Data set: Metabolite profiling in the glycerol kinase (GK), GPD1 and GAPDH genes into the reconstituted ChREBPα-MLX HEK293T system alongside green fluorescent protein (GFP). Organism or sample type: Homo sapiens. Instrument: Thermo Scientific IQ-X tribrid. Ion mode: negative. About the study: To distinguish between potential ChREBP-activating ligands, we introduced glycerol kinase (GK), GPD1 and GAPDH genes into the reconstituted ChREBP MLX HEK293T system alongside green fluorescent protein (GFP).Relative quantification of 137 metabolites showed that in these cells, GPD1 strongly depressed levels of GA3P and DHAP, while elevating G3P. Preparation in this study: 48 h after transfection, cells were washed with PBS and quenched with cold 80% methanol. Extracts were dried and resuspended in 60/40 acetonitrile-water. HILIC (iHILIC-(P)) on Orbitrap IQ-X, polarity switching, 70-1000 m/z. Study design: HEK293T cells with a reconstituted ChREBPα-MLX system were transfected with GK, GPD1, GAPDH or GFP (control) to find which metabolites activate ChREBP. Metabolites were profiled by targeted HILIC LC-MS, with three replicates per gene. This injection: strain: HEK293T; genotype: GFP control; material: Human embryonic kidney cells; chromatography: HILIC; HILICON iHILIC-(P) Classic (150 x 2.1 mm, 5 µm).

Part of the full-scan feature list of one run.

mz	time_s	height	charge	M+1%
151.032	304	1.9e4	-	-
269.054	304	1.8e4	-	-
311.024	304	1.6e4	-	-
151.029	304	1.4e4	-	-
178.072	305	4.9e4	-	-
152.048	307	3.2e4	-	-
301.085	307	1.6e4	-	-
131.091	308	1.7e5	-	-
146.049	308	6.5e4	-	-
84.045	310	3.9e4	-	-
202.108	310	1.6e4	-	-
96.977	310	1.5e4	-	-
134.074	313	3.7e4	-	-
196.073	313	2.9e4	-	-
192.038	313	1.7e4	-	-
184.098	314	1.3e5	1	9
233.078	314	1.2e5	1	9
228.010	314	4.4e4	-	-
230.007	314	1.6e4	-	-
322.077	314	1.2e4	-	-
120.012	316	4.8e4	-	-
256.094	316	3.8e4	1	14
171.831	316	2.9e4	-	-
685.200	316	2.2e4	1	32
192.041	316	1.9e4	-	-
158.082	317	9.1e4	1	9
169.834	317	5.3e4	-	-
167.836	317	4.5e4	-	-
131.084	317	3.6e4	-	-
266.089	317	2.8e4	-	-
302.066	317	2.7e4	-	-
187.042	317	2.5e4	-	-
195.044	317	2.2e4	-	-
199.038	317	1.6e4	-	-
206.049	317	1.2e4	-	-
321.109	319	5.5e4	-	-
159.077	319	4.0e4	-	-
274.104	319	3.4e4	-	-
275.104	319	1.6e4	-	-
292.104	319	1.2e4	-	-
364.151	322	1.4e4	-	-
215.032	324	1.3e5	1	8
185.093	324	6.5e4	1	7
215.103	324	6.1e4	1	13
287.125	324	4.7e4	-	-
100.040	324	4.0e4	-	-
170.997	324	3.5e4	-	-
163.018	324	3.2e4	-	-
322.114	324	3.1e4	-	-
241.119	324	2.7e4	-	-
286.069	324	2.3e4	-	-
738.341	324	1.9e4	1	52
416.149	324	1.8e4	-	-
361.007	324	1.2e4	-	-
145.062	325	8.1e4	-	-
127.051	325	7.2e4	-	-
125.072	325	3.6e4	-	-
187.082	325	2.2e4	-	-
201.053	325	2.2e4	-	-
417.179	325	2.1e4	-	-
148.049	325	2.1e4	-	-
392.167	325	1.8e4	1	22
215.056	325	1.8e4	-	-
170.046	325	1.7e4	-	-
327.181	325	1.7e4	-	-
169.062	327	1.0e5	1	6
184.020	327	3.4e4	-	-
237.055	327	2.0e4	-	-
143.082	327	1.7e4	-	-
221.033	327	1.7e4	-	-
188.069	327	1.5e4	-	-
392.113	327	1.4e4	-	-
186.017	327	1.3e4	-	-
375.023	327	1.2e4	-	-
170.833	328	3.0e4	-	-
258.074	328	2.5e4	-	-
172.830	328	2.0e4	-	-
194.906	328	1.9e4	-	-
229.048	330	1.6e5	1	8
246.109	330	1.2e5	1	10
189.088	330	7.1e4	-	-
219.098	330	6.8e4	-	-
160.007	330	3.8e4	-	-
260.096	330	3.4e4	-	-
175.054	330	2.9e4	-	-
652.331	330	2.1e4	2	49
168.836	330	2.0e4	-	-
245.103	330	1.5e4	-	-
376.118	330	1.5e4	-	-
309.170	330	1.4e4	-	-
253.094	330	1.2e4	-	-
304.115	331	4.2e4	-	-
291.102	331	3.7e4	-	-
309.112	331	2.5e4	-	-
313.151	331	1.2e4	-	-
190.054	333	8.0e4	1	11
190.018	333	3.5e4	-	-
278.055	334	1.4e5	1	10
411.127	334	1.2e5	1	14
265.094	334	1.2e5	1	13
